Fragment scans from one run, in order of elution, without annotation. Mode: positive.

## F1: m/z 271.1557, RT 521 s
m/e	Relative
85.022	12
91.040	16
106.077	12
112.988	5
118.983	8
119.088	16
132.006	11
140.998	12
149.003	25
149.054	20
151.146	16
158.954	16
167.017	13
170.979	11
176.125	10
186.954	18
203.041	11
204.889	14
208.113	10
212.236	6
219.066	18
235.029	10
243.269	21
248.144	12
259.045	15
271.152	100

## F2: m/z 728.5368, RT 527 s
m/e	Relative
243.144	5
337.203	7
374.257	39
374.759	14
375.263	4
377.265	100
378.269	20
551.398	19
551.897	13
552.399	3

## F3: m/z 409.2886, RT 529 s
m/e	Relative
98.983	2
123.115	5
127.014	2
145.078	2
147.029	2
149.131	5
155.005	13
156.001	2
162.105	3
163.151	3
177.165	3
181.085	2
183.042	26
185.047	2
189.157	3
192.065	2
202.986	2
203.177	4
207.210	6
210.968	2
227.179	2
252.136	2
257.214	2
283.253	2
307.264	3
310.105	2
334.210	2
389.264	2
390.270	3
391.206	2
391.341	2
397.460	2
399.263	2
407.274	5
407.369	2
409.291	100

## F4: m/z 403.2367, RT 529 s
m/e	Relative
137.045	3
151.078	5
159.105	2
173.080	6
174.089	6
175.094	2
185.083	2
185.123	2
187.101	4
188.106	18
202.121	5
203.126	5
210.086	2
213.113	10
216.136	2
228.137	14
229.141	4
241.140	3
277.214	4
317.162	3
319.144	2
323.264	4
332.153	4
333.160	3
345.159	7
347.181	3
359.174	3
369.298	2
373.189	12
386.233	2
387.203	3
388.209	10
389.226	2
401.265	28
401.345	4
403.238	100

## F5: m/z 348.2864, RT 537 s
m/e	Relative
82.072	1
117.070	1
118.041	2
121.065	1
127.007	2
135.120	1
168.105	1
185.132	2
192.055	1
203.177	2
226.169	1
235.095	3
245.085	2
252.205	1
259.195	1
273.260	1
282.309	2
288.148	2
291.155	3
308.908	1
315.162	1
317.677	2
324.222	1
325.199	1
330.088	1
330.139	1
333.164	1
334.233	1
335.186	3
335.299	1
336.194	2
341.203	1
342.182	2
344.837	1
346.161	1
348.288	100

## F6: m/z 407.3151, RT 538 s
m/e	Relative
96.086	2
97.102	4
123.043	85
124.047	8
135.117	3
137.060	6
161.136	3
163.075	3
165.093	3
183.040	2
193.124	2
317.192	2
331.264	3
335.185	3
361.313	14
362.313	3
371.299	4
389.232	3
389.304	100
390.307	25
405.311	3
407.315	64

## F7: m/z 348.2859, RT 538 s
m/e	Relative
121.013	3
129.068	4
138.098	5
151.075	5
160.868	5
175.041	5
181.188	5
205.192	3
209.149	4
229.154	6
239.178	4
243.121	5
246.191	5
250.133	4
266.176	4
270.113	3
285.180	4
289.173	3
291.156	10
292.131	3
303.142	4
313.277	4
317.178	3
319.070	3
321.189	3
328.273	3
330.247	3
332.219	4
333.234	4
333.296	3
334.325	4
335.191	15
337.132	3
346.209	3
346.698	3
348.283	100

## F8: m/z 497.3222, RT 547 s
m/e	Relative
81.066	2
83.084	3
87.033	2
98.984	18
111.117	3
137.058	2
155.010	100
156.012	3
173.021	17
229.047	40
230.046	2
249.258	2
423.284	12
424.289	3
482.295	2
495.314	4
497.325	65

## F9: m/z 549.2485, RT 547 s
m/e	Relative
185.120	1
369.333	1
405.204	4
405.309	2
405.356	2
406.217	1
419.195	2
420.233	4
421.237	6
422.238	1
433.163	2
433.198	6
434.207	2
434.243	2
447.217	2
448.229	2
449.232	3
449.268	1
460.232	1
461.201	4
462.205	2
463.215	1
475.211	1
492.219	2
493.257	6
494.264	2
521.182	1
521.255	16
522.257	7
528.009	2
530.327	1
538.004	1
546.366	2
547.294	2
547.379	3
549.249	100

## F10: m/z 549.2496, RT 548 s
m/e	Relative
131.071	2
185.104	2
241.025	2
306.113	2
317.117	2
369.337	3
392.192	2
405.208	8
406.169	3
419.218	2
420.226	3
421.241	5
433.203	14
433.240	2
434.205	2
434.238	2
447.222	4
448.233	2
449.225	2
450.269	2
461.195	6
462.199	5
476.218	3
493.255	5
503.248	3
506.222	2
521.258	18
522.255	3
536.995	2
538.818	2
546.363	3
546.445	2
547.341	4
547.400	2
547.429	2
549.248	100

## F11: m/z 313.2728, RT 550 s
m/e	Relative
83.081	2
85.102	4
95.087	6
97.100	6
99.098	3
109.104	7
115.858	4
139.111	3
143.102	3
145.047	4
151.111	3
156.182	2
159.097	5
192.911	3
193.192	7
220.093	3
221.199	3
221.225	3
237.244	2
247.051	3
256.260	3
261.161	3
266.932	3
272.220	2
272.298	2
276.269	3
291.128	3
291.703	5
293.294	7
297.274	2
311.249	2
311.292	3
313.274	100

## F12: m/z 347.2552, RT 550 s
m/e	Relative
86.092	2
137.009	4
139.074	4
174.088	4
184.068	5
198.030	5
204.185	4
223.053	5
225.179	4
231.135	3
236.163	3
240.238	5
284.303	5
287.117	3
289.174	3
304.278	3
305.233	4
307.128	3
313.278	5
314.269	3
324.087	5
327.207	4
328.748	5
338.132	5
341.167	4
345.198	3
345.406	5
347.256	100

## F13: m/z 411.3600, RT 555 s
m/e	Relative
81.072	37
115.110	32
121.099	48
133.103	91
145.103	43
147.116	82
149.135	32
151.075	100
159.116	66
161.135	71
162.129	30
164.154	33
173.123	46
175.147	39
177.167	67
191.110	100
191.176	36
201.161	42
203.177	69
204.195	35
205.158	32
217.194	55
245.227	66
255.186	36
282.281	33
283.284	39
308.252	58
311.183	40
313.213	36
315.191	34
326.227	31
341.154	39
393.351	32
409.282	63
409.318	74
409.787	32

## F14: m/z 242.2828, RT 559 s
m/e	Relative
81.070	15
84.088	8
85.101	6
95.074	10
97.070	7
101.063	8
123.079	7
129.991	7
138.038	10
139.111	8
139.989	11
141.982	8
142.144	7
145.124	5
147.118	6
149.126	8
154.153	8
167.025	4
171.031	6
189.163	9
192.129	16
195.175	5
200.871	10
201.133	10
207.053	7
221.046	6
242.285	100

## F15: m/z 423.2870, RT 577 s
m/e	Relative
75.045	2
85.102	2
95.086	2
97.101	6
98.984	18
109.099	5
111.116	4
119.079	2
127.014	6
135.115	2
140.069	2
147.117	3
155.009	43
161.134	2
163.144	2
173.021	4
183.041	100
184.040	4
187.150	6
207.171	3
239.233	2
261.255	2
297.274	6
421.266	2
421.333	5
423.284	23

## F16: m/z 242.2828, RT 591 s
m/e	Relative
116.970	6
117.990	6
141.980	5
156.991	6
161.020	8
186.998	7
188.124	7
189.989	4
201.994	4
211.077	3
214.085	7
220.898	7
228.884	5
229.101	8
230.990	4
232.059	7
235.037	7
242.286	100

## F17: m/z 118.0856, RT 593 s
m/e	Relative
76.922	5
118.086	100

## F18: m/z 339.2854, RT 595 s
m/e	Relative
81.073	5
85.068	2
98.108	2
109.100	5
115.040	2
123.115	2
125.092	2
133.103	2
140.114	2
149.133	4
151.103	2
152.974	2
161.130	2
169.003	2
177.007	2
184.015	2
187.146	2
191.177	2
198.029	3
205.160	2
210.148	3
213.053	2
224.240	2
227.239	4
249.183	2
255.277	2
258.119	2
263.195	2
274.186	3
278.249	2
287.150	3
323.112	3
337.104	13
337.177	2
337.266	26
339.286	100

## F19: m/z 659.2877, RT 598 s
m/e	Relative
133.088	1
147.115	2
157.102	1
169.073	1
184.074	2
213.118	1
217.122	2
229.053	2
299.255	2
337.034	2
339.284	3
340.298	2
345.202	3
346.207	2
347.253	11
447.275	1
457.281	1
458.358	2
495.462	1
500.311	2
582.236	2
583.258	3
589.691	1
639.311	3
639.417	2
639.476	1
640.321	2
640.440	3
641.447	2
655.462	2
655.963	2
656.463	3
656.503	2
657.402	2
657.485	2
659.287	100

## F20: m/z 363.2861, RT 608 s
m/e	Relative
75.043	4
89.060	3
95.088	4
111.111	3
123.118	3
127.054	3
131.964	3
137.119	4
140.072	4
148.118	4
162.059	4
172.108	4
173.113	4
185.003	3
191.005	4
195.059	3
199.002	3
200.145	4
203.017	6
209.140	4
235.098	4
236.102	3
245.124	5
246.999	3
248.245	3
250.248	4
257.068	3
281.083	3
311.298	5
314.296	3
320.293	5
343.790	5
361.290	11
361.345	5
361.784	5
363.286	100

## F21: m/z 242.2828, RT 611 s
m/e	Relative
134.000	4
141.989	7
144.059	5
148.059	4
158.997	5
167.032	6
179.091	7
186.090	7
191.174	5
210.019	5
210.882	4
213.004	6
213.154	5
218.978	4
228.083	3
240.029	4
242.285	100

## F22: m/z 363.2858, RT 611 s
m/e	Relative
93.071	2
95.085	2
97.064	3
112.988	2
124.111	2
141.090	2
153.053	2
154.122	4
164.995	2
166.163	2
169.013	2
174.965	2
187.146	2
191.144	2
192.980	2
197.006	2
199.054	2
205.095	2
206.173	2
223.169	2
224.150	2
241.044	2
265.075	2
283.151	2
284.965	2
302.736	2
318.128	2
319.219	3
338.306	3
339.220	5
341.160	2
343.235	2
357.233	4
361.159	2
361.279	3
363.286	100

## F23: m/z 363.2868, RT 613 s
m/e	Relative
111.069	1
129.066	1
140.072	1
149.021	1
165.092	1
179.095	2
183.137	1
186.987	2
191.980	2
197.132	1
201.038	1
203.028	1
214.098	2
218.082	2
219.069	1
233.082	1
251.076	2
252.146	2
262.257	1
263.203	2
287.138	1
291.162	1
321.206	2
321.293	2
339.192	1
339.222	3
340.222	3
347.170	1
357.229	4
357.829	1
358.200	1
359.868	1
361.133	1
361.247	2
361.321	1
363.287	100

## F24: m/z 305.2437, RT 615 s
m/e	Relative
81.069	4
107.084	4
111.117	4
123.121	4
158.089	4
163.150	5
173.109	4
195.123	9
238.186	4
245.224	5
258.122	4
261.197	5
265.177	2
266.926	4
272.237	5
289.126	3
303.218	6
305.247	100

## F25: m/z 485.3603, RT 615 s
m/e	Relative
425.354	1
482.373	7
483.344	63
485.359	100

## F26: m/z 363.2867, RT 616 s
m/e	Relative
97.097	1
251.084	1
251.199	1
263.197	1
339.220	1
357.229	2
358.217	1
361.281	1
361.366	1
363.287	100

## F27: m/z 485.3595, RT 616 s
m/e	Relative
313.274	2
482.335	2
482.369	3
483.255	3
483.343	80
485.358	100

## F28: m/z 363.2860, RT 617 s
m/e	Relative
83.020	1
149.139	1
170.083	1
209.070	1
251.080	1
278.308	1
319.311	1
329.659	1
338.304	1
339.222	2
345.208	1
357.228	1
358.228	1
359.445	1
361.172	1
361.265	1
361.318	1
363.286	100

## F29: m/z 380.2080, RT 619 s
m/e	Relative
130.996	9
132.996	6
140.985	12
142.977	5
143.000	8
157.013	8
167.035	7
169.015	6
171.029	8
174.989	17
181.053	8
185.011	13
185.045	7
189.008	18
191.000	22
195.065	6
199.002	6
199.027	12
203.021	14
215.038	8
225.047	5
229.053	6
241.053	6
244.049	7
303.234	5
335.154	5
337.172	5
338.174	5
339.180	62
340.185	8
341.176	13
357.190	100
358.194	8
359.187	20
378.302	37
380.206	11

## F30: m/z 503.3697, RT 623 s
m/e	Relative
145.092	2
149.133	2
159.097	2
167.063	3
171.011	2
175.129	2
177.056	5
217.196	2
220.066	2
227.109	2
235.137	2
253.133	2
328.224	2
337.260	2
351.706	2
389.322	2
405.278	2
417.189	2
423.353	2
439.149	2
447.265	2
457.352	2
458.367	3
459.348	2
462.153	2
467.393	2
482.364	3
483.349	6
484.348	2
485.362	12
486.355	2
500.361	3
500.426	5
501.351	15
501.421	2
503.368	100

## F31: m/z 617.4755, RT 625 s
m/e	Relative
117.078	2
133.102	5
140.072	2
158.063	2
162.119	2
163.146	4
172.103	3
182.053	2
189.130	2
199.167	2
204.152	3
216.136	2
256.106	2
257.131	2
260.181	2
274.932	2
279.135	2
279.239	2
289.940	2
301.183	2
308.279	2
319.223	40
320.226	8
321.240	28
322.243	7
336.209	2
363.383	2
367.165	2
399.830	2
423.276	2
543.930	2
559.052	2
614.454	4
615.418	5
615.891	2
617.477	100

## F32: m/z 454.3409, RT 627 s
m/e	Relative
81.070	6
87.044	6
107.087	7
119.086	10
128.060	9
145.100	7
153.051	7
155.020	14
161.135	7
162.100	7
163.071	7
172.043	13
173.968	9
178.050	9
189.167	7
193.121	8
225.047	7
225.104	7
229.187	10
229.237	8
232.208	8
246.991	7
265.149	7
305.278	11
354.298	9
395.751	14
405.267	7
411.154	8
421.013	8
432.056	10
432.314	9
435.318	11
451.357	14
452.449	7
452.487	15
454.339	100

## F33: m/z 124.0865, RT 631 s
m/e	Relative
74.939	5
102.956	6
115.963	12
116.965	7
124.085	100

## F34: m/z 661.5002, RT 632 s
m/e	Relative
117.091	7
298.241	2
315.255	2
337.234	83
338.236	16
339.241	2
347.258	13
348.259	4
409.326	3
525.881	2
658.474	7
659.330	5
659.482	5
661.501	100

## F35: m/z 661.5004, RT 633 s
m/e	Relative
117.091	3
151.073	1
175.129	1
177.092	1
181.026	1
203.129	2
215.141	3
233.176	2
244.167	1
273.188	2
323.253	1
337.233	48
338.241	13
347.253	12
348.259	4
389.200	2
409.339	2
619.484	1
658.467	2
659.318	4
659.406	1
659.458	3
661.501	100

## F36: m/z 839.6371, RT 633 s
m/e	Relative
409.329	2
410.339	2
431.239	2
431.312	100
432.316	28
433.315	4
839.636	17

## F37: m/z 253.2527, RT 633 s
m/e	Relative
84.080	100
85.103	33
95.084	38
97.098	38
117.958	33
137.131	45
169.192	42
191.181	44
210.199	47
225.894	42
230.039	33
253.254	51

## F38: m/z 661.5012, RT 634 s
m/e	Relative
99.083	2
117.091	4
133.102	2
157.103	2
163.107	1
175.134	2
178.116	1
186.124	2
215.145	4
233.081	2
291.208	2
299.242	2
326.274	2
337.233	69
338.240	10
347.213	2
347.255	19
348.262	3
355.184	2
619.182	1
637.330	1
658.355	2
658.460	4
659.432	3
659.489	5
661.500	100

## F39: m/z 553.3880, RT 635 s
m/e	Relative
85.029	3
101.023	7
121.104	4
137.093	2
145.049	54
145.100	2
147.117	4
149.132	2
161.132	4
163.145	2
175.147	5
177.130	3
177.162	4
179.173	2
187.145	3
189.126	2
189.153	2
191.145	3
201.159	3
203.180	5
205.156	5
217.197	4
299.239	9
300.239	5
300.292	3
309.326	2
409.346	100
410.349	28
411.355	6
527.995	7
536.997	3
538.008	3
539.497	3
550.336	2
550.476	3
551.420	2

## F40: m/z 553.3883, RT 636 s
m/e	Relative
83.085	3
95.084	4
101.019	3
109.102	3
121.101	4
123.116	3
133.100	4
137.130	2
138.090	2
145.048	47
146.052	7
161.128	5
163.110	3
165.126	2
175.149	4
177.165	4
189.162	3
191.141	3
191.179	3
203.178	13
205.158	5
217.194	9
231.172	4
245.185	3
246.195	3
282.280	4
299.233	7
301.250	4
409.345	100
410.348	24
411.354	8
528.996	5
536.994	3
539.504	3
550.408	3
551.413	2

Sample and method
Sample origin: Mus musculus
Instrument: Bruker impact HD (Q-TOF)
Preparation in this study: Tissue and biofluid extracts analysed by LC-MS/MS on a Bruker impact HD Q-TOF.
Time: embryonic day 17.5
Treatment: poly(I:C) (maternal immune stimulation)
Material: feces
Project: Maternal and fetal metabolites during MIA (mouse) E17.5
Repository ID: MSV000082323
